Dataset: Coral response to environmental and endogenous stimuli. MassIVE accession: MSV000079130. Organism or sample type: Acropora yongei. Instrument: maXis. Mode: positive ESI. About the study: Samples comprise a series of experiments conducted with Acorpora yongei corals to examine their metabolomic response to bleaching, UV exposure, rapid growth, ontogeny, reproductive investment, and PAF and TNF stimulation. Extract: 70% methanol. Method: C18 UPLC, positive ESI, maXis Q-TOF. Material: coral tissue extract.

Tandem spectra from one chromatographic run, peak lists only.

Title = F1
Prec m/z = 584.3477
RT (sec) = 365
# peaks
525.2791 / 999, 526.2841 / 670, 527.2983 / 179
415.2119 / 170, 325.1958 / 162, 104.1071 / 159
109.0666 / 156, 405.2800 / 156, 184.0706 / 150
565.2542 / 150, 107.0763 / 147, 201.0532 / 141
525.3821 / 138, 229.0404 / 135, 333.1573 / 132
327.1654 / 126, 455.0927 / 126, 529.1201 / 126
482.2622 / 123, 545.2823 / 123, 451.1868 / 120
481.2603 / 120
END

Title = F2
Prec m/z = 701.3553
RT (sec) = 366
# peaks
701.3649 / 999, 359.1805 / 303, 226.9553 / 273
345.9070 / 248, 314.7725 / 227, 282.1533 / 224
427.1005 / 196, 151.1079 / 187, 192.9393 / 184
587.7688 / 184, 158.9649 / 178, 373.2303 / 172
598.4898 / 172, 345.1931 / 169, 365.1769 / 169
522.0255 / 165, 207.9917 / 162, 273.1832 / 162
640.2712 / 162, 277.1149 / 156, 393.1919 / 156
606.9667 / 156
END

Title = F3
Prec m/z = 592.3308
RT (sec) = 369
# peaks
146.9814 / 999, 533.2621 / 759, 534.2661 / 474
409.2700 / 362, 535.2806 / 266, 325.2778 / 240
387.2862 / 234, 411.2628 / 218, 279.1291 / 195
335.1977 / 186, 327.1806 / 181, 410.2770 / 181
588.3424 / 168, 327.2390 / 160, 104.1069 / 155
331.0931 / 149, 260.1391 / 146, 322.2020 / 144
116.0692 / 141, 184.0704 / 141, 289.1693 / 141
420.2999 / 141
END

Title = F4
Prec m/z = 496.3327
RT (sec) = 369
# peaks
184.0745 / 999, 121.1011 / 142, 331.1619 / 142
233.0877 / 135, 401.2111 / 133, 259.2219 / 130
367.1899 / 130, 285.1494 / 128, 350.1539 / 128
182.9381 / 123, 429.2619 / 123, 167.1417 / 116
327.1253 / 114, 391.1066 / 109, 231.0534 / 107
421.2510 / 107, 186.0765 / 104, 272.0985 / 104
290.1515 / 104, 225.0429 / 102, 437.1942 / 99
233.0360 / 97
END

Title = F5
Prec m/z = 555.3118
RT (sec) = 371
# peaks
289.1536 / 999, 233.0901 / 235, 307.1635 / 129
290.1561 / 111, 291.1599 / 35, 234.0930 / 33
308.1664 / 33, 177.0257 / 31, 251.1011 / 30
END

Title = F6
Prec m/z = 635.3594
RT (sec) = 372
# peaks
369.2020 / 999, 370.2088 / 267, 371.2201 / 108
333.2456 / 95, 289.1618 / 89, 300.1261 / 68
527.5137 / 63, 253.2742 / 61, 308.1796 / 60
288.9222 / 59, 160.0530 / 58, 161.1324 / 55
276.0719 / 55, 367.1847 / 53, 373.0886 / 53
503.7808 / 53, 311.2566 / 52, 335.0774 / 52
205.0855 / 50, 552.0873 / 50, 166.1346 / 50
359.2314 / 50
END

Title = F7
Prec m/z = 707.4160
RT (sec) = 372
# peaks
441.2556 / 999, 442.2646 / 373, 185.0599 / 246
370.2245 / 240, 377.1589 / 240, 437.1858 / 237
443.2808 / 211, 438.2814 / 201, 332.1005 / 198
319.6991 / 188, 531.1996 / 178, 561.1726 / 178
189.0500 / 175, 664.2593 / 175, 439.3106 / 172
556.8484 / 172, 363.2597 / 169, 571.7635 / 169
440.2496 / 165, 494.2494 / 165, 359.1861 / 156
391.2561 / 146
END

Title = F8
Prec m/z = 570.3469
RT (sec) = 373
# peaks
184.0729 / 999, 104.1071 / 379, 213.1665 / 248
174.0661 / 200, 387.2834 / 191, 125.0018 / 185
223.1124 / 182, 305.0955 / 179, 421.2061 / 179
346.0287 / 176, 243.2003 / 173, 301.1697 / 164
322.0662 / 164, 476.2065 / 164, 513.2274 / 160
568.3140 / 160, 511.2680 / 157, 241.0450 / 154
391.2404 / 151, 169.1002 / 148, 179.1092 / 148
306.2228 / 148
END

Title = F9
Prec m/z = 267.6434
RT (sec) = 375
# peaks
98.9835 / 999, 184.0728 / 134, 224.0943 / 91
98.1260 / 89, 172.0762 / 83, 104.1059 / 82
154.9480 / 82, 181.0264 / 80, 210.0224 / 80
125.0016 / 77, 193.0853 / 77, 192.9554 / 76
151.0709 / 75, 91.0520 / 73, 145.0128 / 71
120.9346 / 69, 112.9925 / 68, 210.0974 / 68
155.0471 / 65, 187.1202 / 65, 100.9893 / 62
139.0060 / 62
END

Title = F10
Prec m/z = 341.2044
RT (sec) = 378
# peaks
197.1280 / 999, 131.0872 / 659, 134.0946 / 591
119.0844 / 509, 169.1014 / 471, 94.0665 / 452
214.1631 / 440, 186.1264 / 434, 212.1650 / 415
176.1385 / 402, 91.0549 / 390, 133.0826 / 390
105.0706 / 383, 157.0993 / 383, 167.1030 / 383
146.1003 / 377, 183.1169 / 377, 130.0649 / 371
166.9486 / 371, 188.9541 / 364, 117.0769 / 358
122.0973 / 358
END

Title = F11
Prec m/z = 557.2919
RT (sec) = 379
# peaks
313.2707 / 999, 239.2362 / 520, 314.2784 / 287
109.1015 / 134, 289.1571 / 106, 221.2238 / 99
95.0845 / 89, 104.1093 / 77, 190.9987 / 77
141.0879 / 75, 123.1166 / 74, 188.1016 / 74
109.0330 / 73, 240.2425 / 73, 315.2710 / 73
297.1285 / 72, 446.2786 / 70, 379.1983 / 69
458.1237 / 67, 462.1451 / 67, 110.8505 / 66
225.2188 / 66
END

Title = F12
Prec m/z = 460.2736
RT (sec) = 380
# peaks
417.2369 / 999, 176.9917 / 871, 418.2426 / 235
337.2692 / 148, 120.9651 / 142, 195.0021 / 126
399.2246 / 110, 145.9971 / 86, 177.9984 / 81
266.2796 / 59, 267.2843 / 58, 419.2327 / 47
196.0047 / 43, 435.2060 / 38, 210.9698 / 37
419.2565 / 34, 433.2047 / 34, 212.9688 / 30
416.2231 / 30, 371.1421 / 28, 221.0688 / 27
263.2308 / 27
END

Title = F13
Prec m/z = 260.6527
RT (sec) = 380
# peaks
136.9312 / 999, 104.1063 / 525, 154.9412 / 390
118.9197 / 277, 184.0732 / 268, 112.9901 / 250
172.9501 / 245, 228.9793 / 212, 192.9564 / 180
162.9441 / 171, 180.9583 / 162, 193.9654 / 128
244.0334 / 124, 210.9683 / 122, 198.9654 / 119
226.0140 / 112, 140.9249 / 102, 143.0306 / 96
174.9425 / 92, 246.0451 / 91, 130.9987 / 90
190.9627 / 90
END

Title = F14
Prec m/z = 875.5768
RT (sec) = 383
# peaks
438.2964 / 999, 439.3015 / 226, 482.2590 / 179
115.0509 / 127, 294.9509 / 117, 159.0901 / 113
302.0891 / 111, 421.0508 / 111, 513.2858 / 107
246.0389 / 105, 184.0703 / 103, 438.3712 / 99
205.1226 / 91, 211.1026 / 91, 285.2770 / 89
389.3099 / 89, 804.4914 / 89, 109.1079 / 85
420.2875 / 85, 685.6116 / 83, 737.7758 / 83
495.2852 / 81
END

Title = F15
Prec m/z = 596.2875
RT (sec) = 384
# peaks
207.9985 / 999, 389.3040 / 772, 390.3074 / 200
120.9662 / 148, 535.2817 / 138, 411.2849 / 126
536.2807 / 126, 146.9822 / 116, 510.2600 / 96
217.1930 / 79, 509.2578 / 79, 121.0995 / 68
184.0728 / 63, 209.0001 / 63, 412.2890 / 59
110.0195 / 59, 125.0640 / 57, 594.3542 / 54
368.1463 / 52, 504.2677 / 50, 451.9820 / 48
213.1025 / 46
END

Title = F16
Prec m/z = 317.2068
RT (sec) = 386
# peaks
107.0485 / 999, 105.0696 / 631, 128.0633 / 542
143.0862 / 521, 105.0380 / 346, 145.1035 / 337
119.0860 / 331, 145.0638 / 331, 106.0723 / 322
147.0791 / 285, 117.0716 / 282, 133.0964 / 282
146.0702 / 221, 157.8274 / 221, 163.1107 / 211
91.0551 / 208, 130.0749 / 208, 162.9232 / 202
131.0039 / 199, 134.1016 / 199, 107.0884 / 196
133.0665 / 193
END

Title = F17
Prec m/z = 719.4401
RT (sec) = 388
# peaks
371.2188 / 999, 372.2213 / 281, 373.2223 / 105
327.1901 / 103, 395.2144 / 101, 717.3934 / 100
506.8407 / 87, 367.1914 / 84, 203.1039 / 83
394.2195 / 82, 716.4164 / 82, 413.2751 / 79
348.1421 / 76, 299.1630 / 73, 285.2401 / 72
510.2291 / 72, 158.9571 / 67, 427.1821 / 66
403.2426 / 65, 370.1997 / 60, 612.7750 / 60
226.9576 / 59
END

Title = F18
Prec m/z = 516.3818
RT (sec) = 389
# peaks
516.3892 / 999, 104.1092 / 292, 184.0793 / 222
198.0562 / 141, 245.2251 / 135, 460.2310 / 130
129.0706 / 128, 344.8305 / 128, 146.0670 / 124
107.0865 / 122, 132.1032 / 120, 345.0745 / 117
361.2298 / 113, 379.1818 / 109, 308.8860 / 105
267.1707 / 102, 270.1816 / 102, 313.1432 / 102
339.2838 / 102, 401.1157 / 102, 303.2249 / 100
369.1745 / 98
END

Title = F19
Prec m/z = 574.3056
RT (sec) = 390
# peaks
389.3083 / 999, 173.0181 / 504, 184.0722 / 431
98.9825 / 278, 232.2165 / 249, 266.9137 / 246
281.1110 / 233, 162.1394 / 220, 316.2780 / 220
390.3077 / 220, 402.2921 / 217, 289.1321 / 214
260.0611 / 211, 320.2509 / 201, 121.1011 / 195
551.2788 / 195, 292.2265 / 188, 308.3649 / 188
509.2867 / 188, 186.1390 / 185, 440.8847 / 185
147.1127 / 182
END

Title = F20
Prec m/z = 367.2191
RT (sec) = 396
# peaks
121.0993 / 999, 181.0963 / 727, 347.2499 / 701
365.2237 / 639, 181.1526 / 614, 179.1173 / 605
189.0803 / 596, 259.0939 / 596, 206.0701 / 587
115.0552 / 570, 132.0906 / 570, 139.0743 / 570
91.0556 / 561, 239.0471 / 552, 365.2686 / 552
145.0610 / 543, 152.0560 / 526, 163.1547 / 526
110.0580 / 517, 161.0946 / 517, 226.1609 / 508
157.0964 / 500
END

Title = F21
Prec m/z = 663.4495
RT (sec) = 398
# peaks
343.2243 / 999, 344.2262 / 231, 325.2125 / 124
341.2083 / 47, 342.2086 / 44, 661.4468 / 35
326.2062 / 34, 397.2290 / 34, 343.2828 / 30
277.1510 / 29, 345.2267 / 28, 283.1133 / 28
267.1186 / 27, 238.1157 / 26, 104.1110 / 26
233.1515 / 26, 406.2135 / 25, 361.2175 / 25
394.2933 / 25, 119.0860 / 24, 264.0344 / 24
327.2048 / 24
END

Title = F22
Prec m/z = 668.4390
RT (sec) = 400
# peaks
184.0729 / 999, 401.2661 / 284, 618.4186 / 199
330.9123 / 197, 307.1536 / 194, 362.1647 / 175
383.2556 / 162, 402.2917 / 154, 288.9181 / 151
325.1202 / 149, 434.3239 / 146, 343.2286 / 144
291.0100 / 141, 529.2571 / 141, 321.2045 / 138
419.8678 / 138, 605.3544 / 138, 267.0797 / 135
327.2084 / 135, 351.1753 / 135, 488.3522 / 135
502.2770 / 135
END

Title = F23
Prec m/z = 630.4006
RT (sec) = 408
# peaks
571.3362 / 999, 447.3421 / 382, 572.3398 / 322
448.3390 / 276, 630.4083 / 245, 145.0991 / 235
546.3430 / 211, 527.2116 / 173, 247.1044 / 154
262.9260 / 154, 279.0889 / 154, 481.2571 / 154
207.9941 / 139, 573.3417 / 139, 329.2133 / 137
91.0055 / 135, 146.9791 / 132, 213.1285 / 132
415.2718 / 132, 256.9422 / 130, 398.2385 / 130
209.0788 / 127
END

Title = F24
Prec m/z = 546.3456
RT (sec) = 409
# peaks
487.2781 / 999, 104.1066 / 352, 461.2647 / 333
341.3054 / 236, 488.2840 / 180, 146.9833 / 169
489.2776 / 121, 208.0014 / 96, 462.2675 / 77
301.1420 / 71, 300.8934 / 62, 369.1473 / 60
299.1698 / 57, 530.2870 / 57, 249.1578 / 55
253.0778 / 55, 124.0734 / 55, 249.0762 / 54
105.1124 / 53, 141.1589 / 52, 165.0999 / 51
482.6947 / 51
END

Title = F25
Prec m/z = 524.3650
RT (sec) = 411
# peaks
184.0731 / 999, 341.3021 / 660, 104.1080 / 475
524.3660 / 192, 342.3080 / 115, 186.0142 / 106
185.0725 / 102, 241.0081 / 91, 155.0079 / 76
268.2844 / 72, 397.2482 / 69, 342.6720 / 68
258.1069 / 64, 270.2994 / 62, 292.1008 / 62
136.0284 / 57, 267.2609 / 57, 395.4719 / 57
341.4133 / 56, 109.0997 / 55, 348.2129 / 55
506.3578 / 55
END

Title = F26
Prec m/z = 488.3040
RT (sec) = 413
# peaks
445.2670 / 999, 176.9898 / 581, 446.2731 / 287
120.9647 / 160, 427.2525 / 128, 145.9913 / 108
447.2788 / 85, 177.9946 / 70, 369.1397 / 67
97.0272 / 64, 164.0047 / 63, 360.2656 / 61
347.0289 / 60, 153.1203 / 56, 428.2592 / 56
146.9920 / 54, 179.0026 / 54, 220.0345 / 52
312.3299 / 52, 347.2959 / 52, 365.3034 / 50
412.9434 / 46
END

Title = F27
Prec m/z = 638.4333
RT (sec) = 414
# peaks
184.0719 / 999, 185.0730 / 107, 510.3033 / 103
158.9646 / 88, 164.0684 / 84, 451.3424 / 82
594.2610 / 79, 449.2435 / 78, 377.1782 / 76
579.3116 / 75, 186.0737 / 74, 209.0748 / 71
387.2981 / 67, 433.2209 / 66, 466.2573 / 66
309.1375 / 64, 594.2384 / 64, 494.8202 / 63
270.9801 / 62, 333.9635 / 60, 595.2653 / 60
246.8981 / 59
END

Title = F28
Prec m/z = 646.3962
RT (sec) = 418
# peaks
587.3280 / 999, 184.0733 / 633, 327.1910 / 581
246.0837 / 549, 646.3995 / 509, 588.3378 / 492
510.2959 / 399, 427.2566 / 392, 187.0115 / 370
273.0514 / 366, 332.1172 / 333, 206.0586 / 317
328.1935 / 265, 445.3256 / 263, 146.9822 / 256
643.4633 / 256, 643.4550 / 232, 333.1299 / 227
486.3266 / 223, 488.2727 / 206, 644.4684 / 206
334.1383 / 204
END

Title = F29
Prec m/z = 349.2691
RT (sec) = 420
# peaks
179.1421 / 999, 180.1454 / 270, 123.0807 / 234
193.1562 / 120, 109.0642 / 95, 145.1017 / 81
293.2144 / 79, 107.0837 / 69, 97.0664 / 57
124.0956 / 57, 135.0860 / 56, 263.1426 / 55
105.0696 / 53, 109.0990 / 52, 125.1331 / 52
153.1278 / 51, 193.1769 / 51, 301.1802 / 51
171.1118 / 50, 275.1931 / 49, 125.0975 / 47
167.1445 / 47
END

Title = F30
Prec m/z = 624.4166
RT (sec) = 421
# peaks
184.0710 / 999, 185.0773 / 375, 351.2609 / 182
420.2388 / 180, 452.2775 / 180, 224.1047 / 174
321.1990 / 169, 209.0749 / 153, 194.1295 / 151
456.2222 / 151, 507.3250 / 148, 551.3537 / 148
622.0340 / 143, 299.2974 / 137, 569.3139 / 137
523.2033 / 135, 226.9517 / 132, 558.3760 / 130
352.8965 / 127, 622.3323 / 127, 279.1591 / 124
439.2691 / 124
END

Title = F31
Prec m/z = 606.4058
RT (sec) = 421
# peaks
184.0745 / 999, 185.0753 / 276, 158.9632 / 147
349.1938 / 136, 124.9974 / 134, 149.0914 / 129
337.8739 / 127, 363.2448 / 125, 343.1879 / 116
464.3344 / 116, 200.9454 / 113, 378.2460 / 111
417.3594 / 111, 603.3384 / 111, 209.0548 / 109
377.2635 / 107, 377.3060 / 105, 391.9573 / 105
307.1570 / 100, 519.1598 / 100, 393.2422 / 98
404.8830 / 98
END

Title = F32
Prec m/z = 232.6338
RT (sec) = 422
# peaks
184.0926 / 999, 193.0990 / 788, 116.9778 / 220
149.0548 / 211, 137.0561 / 208, 178.0931 / 199
166.0781 / 187, 195.0649 / 187, 165.0205 / 184
212.2462 / 181, 135.0852 / 178, 137.1260 / 175
203.1378 / 175, 132.0515 / 172, 147.0594 / 172
115.0914 / 166, 211.0591 / 166, 221.1300 / 161
131.0882 / 155, 175.0860 / 155, 180.9917 / 149
209.0887 / 149
END

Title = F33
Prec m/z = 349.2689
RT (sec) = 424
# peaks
179.1416 / 999, 293.2107 / 890, 123.0812 / 545
149.0938 / 402, 137.1307 / 396, 289.2640 / 307
124.0845 / 249, 95.0884 / 242, 294.2101 / 242
145.1008 / 239, 148.0216 / 235, 275.1884 / 235
117.0726 / 232, 251.0999 / 225, 110.1080 / 218
331.2705 / 218, 149.1302 / 211, 177.0206 / 211
110.9805 / 205, 133.1000 / 205, 237.0879 / 205
262.2200 / 205
END

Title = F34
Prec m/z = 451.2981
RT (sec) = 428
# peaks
433.2901 / 999, 400.2595 / 666, 451.3015 / 568
332.1935 / 526, 333.2024 / 414, 415.2786 / 354
147.0389 / 339, 334.2086 / 284, 434.2978 / 231
205.1145 / 225, 401.2628 / 212, 163.0399 / 202
357.1956 / 180, 229.1220 / 148, 321.2553 / 131
251.1625 / 127, 344.2136 / 121, 107.0842 / 119
327.2902 / 119, 416.3182 / 115, 432.9965 / 114
134.0323 / 112
END

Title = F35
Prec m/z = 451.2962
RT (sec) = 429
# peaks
433.2898 / 999, 451.3017 / 952, 332.1942 / 695
415.2836 / 683, 400.2591 / 679, 333.2018 / 380
383.2552 / 361, 205.1186 / 320, 147.0416 / 311
401.2624 / 311, 251.1578 / 216, 402.2778 / 169
107.0883 / 166, 365.2760 / 166, 357.1961 / 159
134.0347 / 154, 277.1869 / 152, 221.0479 / 150
279.1119 / 150, 252.1096 / 145, 179.1408 / 142
195.0008 / 142
END

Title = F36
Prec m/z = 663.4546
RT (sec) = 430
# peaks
663.4633 / 999, 184.0717 / 460, 319.2325 / 177
153.0536 / 170, 394.1897 / 159, 305.9089 / 151
449.2682 / 144, 411.0886 / 139, 524.7647 / 139
478.7801 / 136, 164.0452 / 134, 397.2261 / 126
401.2104 / 121, 226.9632 / 118, 312.2908 / 118
508.2881 / 118, 478.3317 / 116, 184.0997 / 113
397.1626 / 113, 401.1506 / 113, 191.0993 / 108
396.9168 / 108
END

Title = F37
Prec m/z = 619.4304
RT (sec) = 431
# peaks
619.4347 / 999, 184.0691 / 262, 427.1610 / 177
321.2662 / 172, 297.2450 / 169, 223.0943 / 155
392.2798 / 152, 541.3979 / 152, 262.9254 / 146
309.1337 / 144, 516.8669 / 144, 561.4029 / 132
226.9483 / 127, 289.1553 / 127, 347.8965 / 127
397.2500 / 127, 443.3151 / 127, 233.0843 / 121
337.2078 / 121, 400.8717 / 118, 433.3281 / 115
238.9605 / 113
END

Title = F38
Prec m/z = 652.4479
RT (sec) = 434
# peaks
184.0735 / 999, 652.4478 / 265, 200.9539 / 172
385.2404 / 168, 242.9145 / 126, 650.4211 / 122
267.0857 / 120, 618.4725 / 116, 597.3787 / 110
337.0215 / 108, 313.1954 / 102, 381.7562 / 100
536.3582 / 100, 224.0972 / 97, 473.3569 / 97
359.2159 / 95, 453.1279 / 95, 185.0759 / 93
403.2341 / 93, 511.3844 / 89, 598.3032 / 89
218.8992 / 87
END

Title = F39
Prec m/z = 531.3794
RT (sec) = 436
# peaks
531.3854 / 999, 294.1788 / 169, 233.0966 / 161
194.9343 / 156, 363.2936 / 156, 286.1380 / 151
447.2672 / 138, 223.0914 / 135, 394.8581 / 135
469.3648 / 133, 473.1840 / 130, 528.3821 / 130
305.2552 / 128, 166.1191 / 120, 200.9512 / 118
298.8565 / 118, 328.9020 / 115, 445.3374 / 115
469.1665 / 115, 520.3025 / 112, 274.9090 / 107
418.8687 / 105
END

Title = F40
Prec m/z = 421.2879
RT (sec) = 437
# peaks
403.2813 / 999, 404.2894 / 297, 353.2072 / 215
204.1133 / 157, 123.1177 / 155, 235.1248 / 142
385.2712 / 142, 419.2684 / 135, 184.0731 / 131
354.2187 / 131, 158.9873 / 125, 373.1426 / 122
236.8766 / 120, 151.0148 / 118, 251.0969 / 112
185.0762 / 110, 236.1666 / 110, 136.0469 / 107
277.1245 / 105, 397.4610 / 105, 402.2843 / 105
225.0429 / 101
END

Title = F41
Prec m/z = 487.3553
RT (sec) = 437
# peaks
487.3582 / 999, 404.2825 / 153, 403.2815 / 100
231.0141 / 76, 334.9064 / 76, 185.1547 / 72
300.8971 / 72, 226.9457 / 70, 176.9928 / 69
184.0704 / 69, 307.1221 / 67, 335.8941 / 65
423.0012 / 65, 341.1375 / 64, 155.0597 / 63
281.1143 / 63, 367.1878 / 61, 431.3055 / 59
401.2591 / 55, 435.2118 / 55, 262.9264 / 54
355.2219 / 49
END

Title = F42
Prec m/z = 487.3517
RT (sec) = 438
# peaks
487.3575 / 999, 403.2824 / 367, 385.2657 / 258
354.2139 / 223, 367.1954 / 193, 422.3052 / 153
370.2072 / 149, 109.1016 / 142, 204.0351 / 137
385.2055 / 132, 284.1017 / 130, 189.1665 / 123
147.1198 / 121, 353.2076 / 121, 471.3762 / 121
233.2212 / 118, 299.1181 / 116, 484.4101 / 116
201.9568 / 114, 285.7914 / 114, 341.1077 / 112
210.9464 / 107
END

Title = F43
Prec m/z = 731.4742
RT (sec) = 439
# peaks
353.2060 / 999, 401.2643 / 643, 354.2108 / 352
403.2826 / 305, 402.2736 / 227, 399.2578 / 178
404.2823 / 174, 621.3418 / 166, 158.9709 / 149
392.8794 / 119, 184.0758 / 113, 354.4231 / 113
400.2201 / 113, 460.2731 / 111, 184.0592 / 110
399.2154 / 110, 347.2957 / 107, 355.2328 / 107
558.8599 / 106, 335.1428 / 102, 380.8510 / 102
460.8796 / 100
END

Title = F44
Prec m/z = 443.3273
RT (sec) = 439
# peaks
443.3328 / 999, 331.1146 / 150, 332.1330 / 136
95.0826 / 126, 243.0450 / 115, 133.9841 / 110
223.1063 / 110, 427.2971 / 110, 405.6959 / 108
244.1010 / 100, 427.2600 / 97, 187.9897 / 95
207.0280 / 93, 305.1544 / 87, 429.0184 / 87
213.0414 / 85, 222.9310 / 84, 190.0171 / 80
349.1972 / 78, 195.0399 / 76, 269.0637 / 76
419.2028 / 76
END

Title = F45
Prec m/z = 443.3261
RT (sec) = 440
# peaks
443.3322 / 999, 151.0121 / 174, 135.0365 / 139
223.1418 / 134, 220.0372 / 127, 410.1329 / 123
119.0489 / 118, 225.0186 / 118, 221.1190 / 114
177.1646 / 110, 413.2867 / 110, 128.9867 / 107
184.0701 / 107, 271.0912 / 96, 134.0647 / 94
227.0442 / 94, 107.9675 / 92, 406.2609 / 89
414.2542 / 87, 415.0647 / 85, 415.2309 / 85
329.0967 / 83
END

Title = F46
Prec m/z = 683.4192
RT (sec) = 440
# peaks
353.2057 / 999, 354.2073 / 210, 184.0710 / 167
325.1697 / 97, 404.2858 / 72, 681.4763 / 72
304.9178 / 70, 401.2663 / 70, 409.2266 / 62
369.1661 / 61, 403.2727 / 61, 527.3301 / 61
185.0813 / 58, 323.8755 / 54, 354.3666 / 54
413.2745 / 54, 548.8275 / 54, 325.2199 / 53
415.2431 / 53, 288.9108 / 52, 638.3422 / 52
414.8782 / 50
END

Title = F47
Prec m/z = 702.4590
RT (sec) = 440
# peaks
184.0737 / 999, 226.9573 / 132, 185.0753 / 121
464.8354 / 87, 158.9611 / 86, 104.1108 / 79
327.9496 / 79, 267.1962 / 78, 184.1106 / 77
139.0740 / 74, 484.3703 / 71, 542.0232 / 71
263.1195 / 69, 364.9301 / 66, 464.3335 / 66
519.4064 / 62, 572.1959 / 61, 665.4028 / 61
261.1894 / 59, 592.8054 / 58, 353.2174 / 57
369.1928 / 57
END

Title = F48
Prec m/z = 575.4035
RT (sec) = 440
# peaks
220.9355 / 999, 200.9595 / 458, 393.3171 / 449
573.3533 / 441, 205.1765 / 391, 500.3821 / 391
361.1799 / 383, 378.9152 / 374, 376.8570 / 366
402.8705 / 366, 467.8954 / 350, 347.0247 / 333
515.2258 / 333, 323.2239 / 325, 521.2377 / 316
355.1162 / 308, 532.8376 / 308, 354.2088 / 300
503.2531 / 300, 390.3153 / 291, 448.8845 / 275
371.1533 / 258
END

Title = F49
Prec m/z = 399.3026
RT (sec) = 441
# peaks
109.0995 / 999, 129.0138 / 950, 249.1765 / 950
397.2620 / 950, 151.1100 / 901, 129.0545 / 885
216.0378 / 885, 258.8853 / 835, 262.9130 / 835
160.1258 / 819, 165.0690 / 819, 189.0088 / 802
217.1185 / 770, 288.1410 / 770, 203.1774 / 754
236.7905 / 721, 316.0441 / 721, 357.2309 / 688
366.2316 / 655, 112.0354 / 639, 184.0674 / 606
374.1730 / 540
END

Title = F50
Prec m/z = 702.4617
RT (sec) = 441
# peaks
184.0729 / 999, 702.4700 / 477, 395.2235 / 240
185.0741 / 232, 161.1347 / 153, 266.9426 / 143
355.2851 / 143, 367.9054 / 143, 415.8842 / 143
226.9505 / 139, 294.9404 / 134, 398.9258 / 134
685.4547 / 131, 382.2463 / 129, 385.2482 / 126
562.4928 / 126, 644.3550 / 124, 354.2094 / 121
475.1945 / 119, 304.9074 / 109, 329.2267 / 109
366.8717 / 109
END

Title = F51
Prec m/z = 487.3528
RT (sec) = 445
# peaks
487.3600 / 999, 216.9222 / 167, 187.1175 / 165
279.0889 / 138, 404.2740 / 129, 446.1903 / 118
209.0890 / 111, 451.2364 / 111, 485.3653 / 111
360.0312 / 104, 401.2585 / 102, 450.3617 / 102
431.2346 / 99, 349.3347 / 95, 256.9102 / 93
358.1267 / 93, 420.2668 / 90, 480.3232 / 88
129.9922 / 84, 311.2404 / 77, 417.2897 / 77
371.1918 / 70
END

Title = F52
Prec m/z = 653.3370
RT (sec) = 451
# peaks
653.3463 / 999, 575.3149 / 615, 593.3271 / 521
635.3364 / 413, 576.3156 / 374, 636.3290 / 358
610.3674 / 317, 594.3160 / 275, 609.3478 / 265
549.3351 / 221, 592.3462 / 208, 594.3595 / 208
558.3104 / 195, 408.2136 / 192, 339.2142 / 174
285.0924 / 169, 436.2505 / 166, 552.2468 / 166
577.3099 / 166, 184.0751 / 164, 305.0853 / 161
291.1390 / 158
END

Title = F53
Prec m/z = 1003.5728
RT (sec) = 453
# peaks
373.2353 / 999, 215.1386 / 412, 164.0782 / 404
374.2376 / 277, 226.9486 / 237, 653.3493 / 233
355.2183 / 227, 245.1122 / 212, 243.9270 / 142
193.0815 / 135, 232.1527 / 127, 216.1467 / 121
165.0820 / 112, 244.9195 / 112, 375.2319 / 112
371.2189 / 110, 617.3452 / 110, 860.5381 / 110
735.8959 / 108, 591.3480 / 106, 194.0837 / 100
375.1942 / 100
END

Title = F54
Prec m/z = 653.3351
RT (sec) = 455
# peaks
184.0749 / 999, 289.1522 / 387, 238.0840 / 364
575.3204 / 306, 653.3388 / 290, 224.1272 / 222
548.3246 / 222, 363.2179 / 213, 383.2569 / 206
249.1358 / 203, 538.1849 / 203, 505.2602 / 200
327.9283 / 197, 382.7916 / 193, 243.9292 / 190
424.8899 / 190, 635.3359 / 187, 226.9486 / 180
519.2137 / 180, 361.9522 / 174, 175.1442 / 171
593.3202 / 171
END

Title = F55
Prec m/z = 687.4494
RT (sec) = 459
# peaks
355.2222 / 999, 356.2264 / 315, 184.0712 / 207
440.2745 / 154, 356.2636 / 144, 357.2277 / 139
104.1069 / 133, 361.1916 / 131, 288.9219 / 122
331.2216 / 122, 338.9352 / 122, 278.8996 / 116
644.3807 / 108, 500.8457 / 106, 330.9191 / 103
617.4241 / 103, 185.0869 / 95, 379.1984 / 91
353.2028 / 89, 160.9682 / 85, 329.2451 / 85
346.8954 / 85
END

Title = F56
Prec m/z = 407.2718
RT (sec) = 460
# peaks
407.2747 / 999, 295.1463 / 449, 149.0231 / 352
121.1074 / 245, 358.2960 / 236, 92.0583 / 207
273.1364 / 204, 281.1713 / 189, 242.9175 / 173
251.0459 / 163, 178.1088 / 160, 154.9429 / 157
184.0754 / 157, 224.9022 / 148, 109.0995 / 135
164.0172 / 135, 205.1223 / 135, 124.0422 / 132
305.2549 / 132, 159.1175 / 129, 305.1019 / 126
181.1281 / 110
END

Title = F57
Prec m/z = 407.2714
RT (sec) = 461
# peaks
407.2756 / 999, 295.1503 / 265, 281.1734 / 137
184.0716 / 110, 135.0828 / 106, 129.0704 / 103
149.0256 / 99, 296.1532 / 97, 317.2057 / 97
137.0933 / 95, 357.2235 / 93, 324.8613 / 87
347.1881 / 87, 351.1784 / 87, 105.0675 / 83
229.1573 / 81, 236.9315 / 79, 208.9279 / 77
196.1281 / 74, 231.1439 / 68, 297.9008 / 68
249.1137 / 64
END

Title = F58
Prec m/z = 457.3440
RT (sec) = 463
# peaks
457.3456 / 999, 146.1031 / 160, 159.1178 / 157
313.2118 / 146, 184.0732 / 130, 455.2832 / 125
411.2952 / 123, 197.0715 / 120, 455.1855 / 120
352.2201 / 118, 400.1794 / 118, 129.9856 / 116
274.9027 / 116, 293.1731 / 116, 137.0562 / 113
315.8642 / 113, 388.2428 / 109, 324.1554 / 102
395.2559 / 95, 455.3427 / 92, 427.3427 / 90
427.2728 / 86
END

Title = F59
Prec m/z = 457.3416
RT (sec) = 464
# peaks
195.1039 / 999, 355.2180 / 999, 222.8776 / 870
255.0827 / 870, 158.9622 / 822, 455.4104 / 822
389.1647 / 806, 281.8722 / 790, 188.0717 / 773
392.8599 / 709, 223.1273 / 693, 236.9470 / 693
273.9564 / 693, 298.9359 / 661, 252.8880 / 628
411.2991 / 628, 307.0208 / 612, 370.8969 / 612
348.0901 / 580, 382.8813 / 580, 299.8622 / 564
430.1323 / 548
END

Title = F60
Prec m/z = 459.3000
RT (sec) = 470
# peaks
457.3510 / 999, 241.1650 / 199, 294.9367 / 199
349.2153 / 169, 190.1458 / 165, 319.1329 / 165
291.1314 / 159, 457.2333 / 155, 111.0516 / 149
343.2018 / 142, 413.2419 / 136, 231.1315 / 129
205.1165 / 112, 442.3014 / 89, 360.2310 / 86
355.1573 / 79, 457.7484 / 76, 451.2866 / 56
END

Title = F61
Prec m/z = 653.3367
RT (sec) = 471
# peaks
653.3395 / 999, 349.2162 / 637, 575.3112 / 493
635.3320 / 305, 576.3131 / 287, 595.3325 / 176
226.9471 / 171, 350.2169 / 162, 593.3292 / 158
332.1652 / 143, 594.3195 / 143, 637.3513 / 140
398.1985 / 119, 636.3380 / 114, 459.1376 / 112
353.1962 / 107, 362.9254 / 107, 557.2963 / 104
506.2262 / 101, 366.1751 / 97, 584.3848 / 97
195.1259 / 96
END

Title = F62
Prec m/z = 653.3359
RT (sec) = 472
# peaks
653.3438 / 999, 635.3378 / 891, 575.3116 / 552
349.2124 / 407, 531.3218 / 307, 576.3169 / 302
226.9543 / 293, 593.3252 / 270, 636.3389 / 256
447.2627 / 194, 609.3467 / 191, 571.4059 / 182
396.2036 / 179, 531.8412 / 179, 372.9037 / 174
577.3282 / 174, 186.1496 / 168, 562.3134 / 168
313.2059 / 162, 369.1852 / 162, 561.2836 / 159
155.0867 / 157
END

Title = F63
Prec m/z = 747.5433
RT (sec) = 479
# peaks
385.2724 / 999, 386.2723 / 371, 200.9493 / 146
149.0135 / 93, 243.9434 / 89, 389.2508 / 83
338.9461 / 80, 382.2543 / 80, 392.1381 / 79
324.8972 / 74, 106.0653 / 73, 226.9604 / 66
573.8827 / 65, 689.4884 / 63, 294.9337 / 62
321.2129 / 62, 300.9071 / 60, 542.3479 / 60
407.2726 / 58, 167.0103 / 53, 425.2466 / 53
535.2386 / 52
END
